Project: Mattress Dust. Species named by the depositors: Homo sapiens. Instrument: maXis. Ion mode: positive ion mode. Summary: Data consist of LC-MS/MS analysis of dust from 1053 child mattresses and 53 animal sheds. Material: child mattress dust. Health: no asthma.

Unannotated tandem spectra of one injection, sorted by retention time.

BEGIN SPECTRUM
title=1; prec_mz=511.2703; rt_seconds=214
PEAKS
[508.271,81] [509.274,112] [511.270,1000]
END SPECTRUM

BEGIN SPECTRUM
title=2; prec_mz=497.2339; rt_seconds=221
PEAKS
[437.232,358] [438.240,78] [495.241,1000] [497.234,144]
END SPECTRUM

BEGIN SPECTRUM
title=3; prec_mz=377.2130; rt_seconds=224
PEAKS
[231.051,125] [375.196,49] [377.214,1000]
END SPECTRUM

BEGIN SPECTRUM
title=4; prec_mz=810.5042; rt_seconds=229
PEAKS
[114.092,42] [246.166,60] [290.200,71] [291.201,43] [334.219,63] [440.282,49] [484.311,110] [485.310,73]
[528.334,253] [572.362,177] [573.377,43] [616.386,85] [660.425,69] [810.502,1000]
END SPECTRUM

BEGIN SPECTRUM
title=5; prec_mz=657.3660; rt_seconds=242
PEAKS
[657.367,1000]
END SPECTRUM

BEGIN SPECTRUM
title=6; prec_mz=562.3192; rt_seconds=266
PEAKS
[349.181,20] [562.319,1000]
END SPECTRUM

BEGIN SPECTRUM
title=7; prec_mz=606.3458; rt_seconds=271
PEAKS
[606.346,1000]
END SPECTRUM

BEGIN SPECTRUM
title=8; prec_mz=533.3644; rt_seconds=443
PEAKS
[533.365,1000]
END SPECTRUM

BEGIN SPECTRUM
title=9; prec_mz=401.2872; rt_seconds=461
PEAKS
[296.293,377] [297.296,110] [401.286,1000]
END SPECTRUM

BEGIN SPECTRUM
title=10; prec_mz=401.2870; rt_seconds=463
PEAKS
[142.937,32] [296.293,629] [297.296,169] [298.300,26] [399.177,74] [401.286,1000]
END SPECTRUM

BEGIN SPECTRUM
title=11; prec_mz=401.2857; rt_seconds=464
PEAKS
[133.068,91] [296.293,1000] [297.296,344] [298.297,59] [319.224,48] [399.175,149] [401.285,628]
END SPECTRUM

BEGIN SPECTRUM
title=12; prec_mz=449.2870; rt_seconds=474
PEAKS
[199.098,53] [254.248,214] [255.248,89] [337.166,54] [401.170,72] [419.175,49] [449.287,1000]
END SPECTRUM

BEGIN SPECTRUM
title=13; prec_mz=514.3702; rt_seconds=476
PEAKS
[429.318,61] [431.328,32] [514.370,1000]
END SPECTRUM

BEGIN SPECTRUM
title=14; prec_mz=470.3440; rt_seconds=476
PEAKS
[470.344,1000]
END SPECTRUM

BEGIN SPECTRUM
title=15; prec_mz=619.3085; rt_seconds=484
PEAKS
[499.363,72] [500.360,30] [539.350,24] [617.370,33] [619.309,1000]
END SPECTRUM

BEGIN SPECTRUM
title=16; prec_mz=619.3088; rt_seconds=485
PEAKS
[280.256,28] [499.363,114] [617.370,54] [619.308,1000]
END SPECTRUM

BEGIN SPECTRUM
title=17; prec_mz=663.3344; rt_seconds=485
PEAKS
[280.262,35] [543.387,117] [544.390,27] [661.398,23] [663.335,1000]
END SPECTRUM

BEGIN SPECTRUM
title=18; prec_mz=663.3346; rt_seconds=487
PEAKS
[543.379,100] [660.463,56] [661.447,34] [663.335,1000]
END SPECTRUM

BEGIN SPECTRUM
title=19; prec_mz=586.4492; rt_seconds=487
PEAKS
[133.085,45] [305.154,54] [584.411,1000]
END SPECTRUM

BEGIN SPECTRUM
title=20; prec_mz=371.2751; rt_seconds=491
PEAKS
[310.307,470] [311.312,89] [324.324,28] [354.336,119] [355.340,25] [371.275,1000]
END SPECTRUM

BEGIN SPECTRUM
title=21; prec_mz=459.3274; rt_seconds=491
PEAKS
[457.312,46] [459.326,1000]
END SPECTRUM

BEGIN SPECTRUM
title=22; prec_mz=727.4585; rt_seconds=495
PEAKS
[727.458,1000]
END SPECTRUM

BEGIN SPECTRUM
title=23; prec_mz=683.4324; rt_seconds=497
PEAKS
[597.329,13] [683.434,1000]
END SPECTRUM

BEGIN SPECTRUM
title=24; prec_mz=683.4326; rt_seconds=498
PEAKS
[385.171,11] [683.433,1000]
END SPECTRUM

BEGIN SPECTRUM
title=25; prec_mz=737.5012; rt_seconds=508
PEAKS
[737.503,1000]
END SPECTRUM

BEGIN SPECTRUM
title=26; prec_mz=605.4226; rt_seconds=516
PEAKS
[604.380,31] [605.422,1000]
END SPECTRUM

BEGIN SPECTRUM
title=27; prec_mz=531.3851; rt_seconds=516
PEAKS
[529.366,17] [531.385,1000]
END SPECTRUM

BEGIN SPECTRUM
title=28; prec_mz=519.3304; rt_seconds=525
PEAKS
[144.076,63] [160.973,42] [162.990,97] [177.111,41] [282.277,60] [333.183,50] [334.187,29] [359.206,57]
[375.198,29] [377.213,59] [378.220,32] [457.164,30] [516.321,70] [517.369,202] [519.330,1000]
END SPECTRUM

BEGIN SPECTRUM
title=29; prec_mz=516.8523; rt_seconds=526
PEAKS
[133.087,276] [177.111,132] [221.138,46] [282.278,1000] [289.161,113] [333.184,139] [359.253,53] [375.205,51]
[377.214,82] [421.239,77] [507.274,69]
END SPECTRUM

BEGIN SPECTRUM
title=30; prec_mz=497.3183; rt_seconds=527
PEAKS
[133.085,108] [144.077,72] [166.088,55] [177.111,43] [287.155,33] [333.189,102] [419.221,42] [427.209,37]
[494.308,52] [497.318,1000]
END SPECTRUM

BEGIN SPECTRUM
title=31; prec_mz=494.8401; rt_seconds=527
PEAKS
[133.087,771] [144.079,573] [177.111,596] [188.101,469] [282.276,1000] [283.282,392] [289.161,407] [333.185,313]
[375.191,313] [377.212,764]
END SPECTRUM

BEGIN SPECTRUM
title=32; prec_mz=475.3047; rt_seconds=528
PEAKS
[133.085,90] [144.074,98] [166.089,50] [177.110,58] [238.165,54] [282.277,776] [283.281,152] [289.161,52]
[375.193,71] [377.214,113] [399.278,73] [450.274,46] [463.234,67] [473.341,300] [473.421,43] [475.304,1000]
END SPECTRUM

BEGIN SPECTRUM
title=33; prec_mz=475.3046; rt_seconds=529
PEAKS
[133.087,111] [177.111,76] [221.140,40] [238.163,67] [282.277,1000] [283.282,200] [289.158,52] [333.189,61]
[377.219,55] [419.220,51] [472.297,68] [472.801,105] [473.338,200] [475.304,958]
END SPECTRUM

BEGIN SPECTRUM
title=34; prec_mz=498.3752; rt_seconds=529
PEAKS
[217.099,16] [498.375,1000]
END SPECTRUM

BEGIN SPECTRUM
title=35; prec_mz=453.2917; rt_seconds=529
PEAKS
[437.232,58] [450.285,44] [450.774,55] [453.291,1000]
END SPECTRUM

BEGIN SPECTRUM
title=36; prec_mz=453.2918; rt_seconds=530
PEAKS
[133.087,59] [144.080,64] [177.110,64] [289.163,60] [333.190,83] [377.210,86] [450.786,119] [451.292,75]
[451.770,57] [453.290,1000]
END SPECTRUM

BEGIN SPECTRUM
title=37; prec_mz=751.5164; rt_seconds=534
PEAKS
[751.516,1000]
END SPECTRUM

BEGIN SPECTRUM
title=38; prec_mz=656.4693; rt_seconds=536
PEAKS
[133.086,60] [177.112,48] [183.207,13] [309.293,15] [310.298,14] [459.280,38] [641.483,28] [656.469,1000]
END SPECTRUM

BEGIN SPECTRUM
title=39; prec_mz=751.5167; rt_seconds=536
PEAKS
[751.517,1000]
END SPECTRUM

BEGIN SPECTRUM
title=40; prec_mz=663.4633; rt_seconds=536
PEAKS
[663.465,1000]
END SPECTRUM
